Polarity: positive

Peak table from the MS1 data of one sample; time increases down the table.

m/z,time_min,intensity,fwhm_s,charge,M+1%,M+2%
610.580,16.90,6.3e1,8,-,-,-
538.489,16.90,5.6e1,12,-,-,-
690.627,16.90,5.2e1,6,-,-,-
559.457,16.90,2.9e1,4,-,-,-
494.442,16.90,2.8e1,4,-,-,-
511.468,16.90,2.2e1,3,-,-,-
149.026,16.90,1.9e1,9,-,-,-
636.581,16.91,8.2e1,5,-,-,-
596.561,16.91,7.0e1,10,-,-,-
630.547,16.91,6.0e1,9,-,-,-
576.496,16.91,5.7e1,10,-,-,-
621.565,16.91,5.3e1,7,-,-,-
581.535,16.91,4.4e1,8,-,-,-
563.475,16.91,4.1e1,4,-,-,-
508.445,16.91,3.0e1,6,-,-,-
710.593,16.91,2.6e1,5,-,-,-
728.649,16.91,2.5e1,6,-,-,-
518.434,16.91,2.5e1,6,-,-,-
712.606,16.91,2.0e1,5,-,-,-
528.516,16.91,2.0e1,7,-,-,-
507.430,16.91,1.7e1,6,-,-,-
550.485,16.92,5.3e1,7,-,-,-
567.509,16.92,4.5e1,5,-,-,-
569.538,16.92,3.4e1,4,-,-,-
102.132,16.92,3.1e1,19,-,-,-
747.650,16.92,1.9e1,4,-,-,-
504.423,16.92,1.8e1,7,-,-,-
680.618,16.93,5.1e1,6,-,-,-
633.556,16.93,3.7e1,4,-,-,-
601.497,16.93,3.3e1,5,-,-,-
653.601,16.93,3.0e1,3,-,-,-
304.964,16.93,2.6e1,2,-,-,-
469.889,16.93,1.4e1,5,-,-,-
566.524,16.94,7.1e1,11,-,-,-
688.606,16.94,4.7e1,4,-,-,-
510.462,16.94,4.3e1,3,-,-,-
704.638,16.94,4.1e1,3,-,-,-
589.498,16.94,3.8e1,6,-,-,-
669.563,16.94,2.7e1,5,-,-,-
587.486,16.94,2.7e1,7,-,-,-
547.454,16.94,2.3e1,5,-,-,-
494.429,16.94,2.0e1,5,-,-,-
666.624,16.95,4.1e1,4,-,-,-
570.557,16.95,3.1e1,6,-,-,-
642.527,16.95,4.0e1,7,-,-,-
158.961,16.95,3.4e1,6,-,-,-
674.594,16.96,5.0e1,8,-,-,-
628.522,16.96,3.3e1,6,-,-,-
534.473,16.96,3.0e1,2,-,-,-
627.502,16.98,2.6e1,3,-,-,-
975.475,16.99,5.5e1,5,-,-,-
254.236,16.99,4.2e1,4,-,-,-
103.961,16.99,2.3e1,7,-,-,-
1128.387,16.99,2.3e1,3,-,-,-
248.159,16.99,1.8e1,3,-,-,-
341.650,17.00,7.3e1,4,-,-,-
226.179,17.00,6.5e1,5,-,-,-
1274.794,17.00,6.0e1,2,-,-,-
910.431,17.00,1.5e1,3,-,-,-
649.596,17.01,6.2e1,10,-,-,-
282.269,17.01,4.4e1,4,-,-,-
408.291,17.01,3.9e1,4,-,-,-
249.161,17.01,3.4e1,5,-,-,-
1127.357,17.01,2.5e1,3,-,-,-
1895.966,17.01,3.6e1,4,1,86,-
915.371,17.02,5.1e1,5,-,-,-
603.514,17.02,4.1e1,4,-,-,-
1067.466,17.03,3.2e1,9,-,-,-
593.366,17.03,3.2e1,6,-,-,-
643.551,17.03,2.6e1,5,-,-,-
854.387,17.04,6.9e1,9,-,-,-
413.245,17.04,5.9e1,4,1,32,-
1066.476,17.04,5.5e1,11,-,-,-
968.500,17.04,3.4e1,6,-,-,-
102.134,17.04,2.7e1,3,-,-,-
546.454,17.05,3.4e1,6,-,-,-
551.485,17.05,3.3e1,10,-,-,-
597.577,17.05,2.5e1,4,-,-,-
1095.446,17.05,2.3e1,6,-,-,-
662.607,17.06,7.0e1,9,-,-,-
576.498,17.06,6.5e1,4,-,-,-
510.473,17.06,4.0e1,5,-,-,-
680.647,17.06,3.7e1,4,-,-,-
549.474,17.06,3.5e1,5,-,-,-
707.622,17.06,2.6e1,3,-,-,-
910.410,17.06,1.8e1,4,-,-,-
915.385,17.06,7.0e1,5,1,46,-
536.479,17.06,6.5e1,5,-,-,-
443.289,17.06,3.5e1,4,-,-,-
995.440,17.06,3.4e1,8,-,-,-
1001.419,17.06,3.4e1,7,-,-,-
391.261,17.06,3.1e1,7,-,-,-
827.337,17.06,3.1e1,4,-,-,-
561.480,17.06,2.2e1,7,-,-,-
646.577,17.07,7.5e1,9,-,-,-
607.552,17.07,6.2e1,7,-,-,-
623.568,17.07,6.0e1,4,-,-,-
647.567,17.07,6.0e1,7,-,-,-
265.956,17.07,5.7e1,3,-,-,-
540.510,17.07,4.7e1,9,-,-,-
